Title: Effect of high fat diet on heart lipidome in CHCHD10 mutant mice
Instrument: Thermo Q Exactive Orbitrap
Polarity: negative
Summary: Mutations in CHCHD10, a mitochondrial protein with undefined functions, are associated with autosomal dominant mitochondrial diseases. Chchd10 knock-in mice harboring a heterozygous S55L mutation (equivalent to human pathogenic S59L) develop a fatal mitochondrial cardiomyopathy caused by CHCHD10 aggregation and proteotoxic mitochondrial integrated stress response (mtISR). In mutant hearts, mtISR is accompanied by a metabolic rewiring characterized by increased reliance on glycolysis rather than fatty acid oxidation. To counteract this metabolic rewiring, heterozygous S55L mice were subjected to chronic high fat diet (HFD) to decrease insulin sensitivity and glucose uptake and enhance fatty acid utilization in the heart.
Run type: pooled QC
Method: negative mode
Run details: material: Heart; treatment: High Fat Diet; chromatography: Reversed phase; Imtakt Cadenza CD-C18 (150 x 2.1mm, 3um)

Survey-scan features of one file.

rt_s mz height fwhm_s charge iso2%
197 410.2217 1.4e5 6 1 -
197 376.2517 9.4e4 8 - -
197 437.2407 2.1e5 8 - -
198 375.2485 7.1e5 8 - -
198 464.2767 9.0e4 7 1 -
204 407.2807 1.4e5 8 - -
207 375.0527 3.5e5 7 - -
211 582.2449 2.1e5 10 - -
212 581.2415 5.7e5 10 - -
225 448.1749 8.2e4 7 1 -
225 431.1844 4.7e5 7 1 4
225 421.1560 9.6e4 7 1 32
227 311.2233 1.8e5 33 1 -
231 661.2774 1.1e5 10 1 8
234 298.1568 1.1e5 16 1 -
235 297.1533 6.2e5 16 - -
235 265.1482 7.2e5 7 1 -
248 390.2406 1.1e5 7 1 -
254 643.2898 4.0e5 8 1 10
256 581.2413 1.9e5 8 - -
261 539.2564 1.2e5 9 - -
263 257.1144 8.3e4 34 - -
264 586.3153 1.6e5 6 1 -
265 739.2480 2.7e5 8 1 12
265 703.2492 1.3e5 7 - -
265 1240.5876 1.2e5 5 1 -
265 484.3280 9.2e4 10 - -
266 687.2765 5.9e5 7 1 10
266 721.2153 9.0e4 6 - -
266 817.2324 8.2e4 7 - -
266 704.2682 1.7e5 7 - -
266 677.2469 8.4e4 6 1 -
267 749.2467 1.8e5 7 1 -
267 719.2138 2.9e5 7 1 -
267 1239.5849 1.6e5 6 - -
267 295.2278 1.2e5 11 1 -
267 755.2638 1.1e5 7 - -
268 545.2715 1.1e5 8 - -
268 717.2573 8.3e4 7 - -
269 239.1652 1.7e5 7 - -
269 544.2681 3.8e5 7 - -
269 396.1460 1.0e5 13 - -
271 313.1645 1.1e5 11 1 -
271 522.2621 8.8e4 7 - -
272 379.1561 8.7e4 13 - -
273 596.2926 7.0e5 8 1 -
273 309.1744 1.2e5 7 - -
274 279.1636 1.2e5 7 1 -
276 520.2682 2.2e5 8 1 -
276 555.2730 2.2e5 7 1 -
276 215.1652 1.2e5 7 1 -
276 498.2630 1.0e5 7 - -
277 646.3086 1.1e5 7 1 -
277 481.2023 1.4e5 7 1 -
278 315.2541 9.5e4 7 - -
279 645.3052 2.8e5 8 - -
280 570.2845 1.1e5 7 - -
285 562.3156 2.5e5 10 1 7
287 565.2726 2.0e5 9 - -
287 391.2859 8.5e4 7 1 -
288 531.2734 2.2e5 7 1 7
288 421.2271 8.3e4 6 - -
293 317.2124 9.3e4 9 1 -
294 563.2565 2.4e5 10 1 -
296 460.3280 1.7e5 13 1 -
297 474.2624 1.4e5 7 1 -
297 575.2604 1.1e5 7 1 -
297 315.2539 1.0e5 8 1 -
297 271.2278 2.1e5 14 - -
298 1566.9651 8.6e4 35 - -
299 689.2923 1.1e5 6 1 -
299 615.3394 3.2e5 8 - -
299 538.3150 2.1e5 9 - -
299 727.3117 1.4e5 8 1 -
299 764.2806 1.2e5 8 - -
300 732.2894 2.1e5 8 1 -
300 748.3056 1.8e5 8 1 -
300 760.2606 1.5e5 7 1 44
300 552.3090 5.4e5 7 1 -
300 512.2989 4.0e5 8 1 -
300 684.2610 1.4e5 7 1 -
300 670.2894 1.3e5 8 1 -
300 810.2757 1.1e5 8 1 -
301 664.3024 8.2e5 8 1 -
301 602.3020 6.3e5 8 1 34
301 1179.6626 3.2e5 5 1 32
301 758.2607 1.8e5 7 - -
301 656.3210 1.4e5 6 - -
301 1247.6478 9.7e4 5 1 -
301 680.3179 9.8e5 8 1 10
301 629.3205 6.3e5 8 1 -
301 485.0686 4.4e5 6 1 -
301 726.3081 2.9e5 7 - -
301 696.2918 2.7e5 7 - -
301 697.3097 1.2e5 7 - -
301 241.1808 9.2e4 7 - -
302 742.2889 2.4e5 9 1 -
302 656.3568 9.2e4 6 - -
303 591.2879 1.2e5 7 - -
303 645.3045 2.5e5 8 1 -
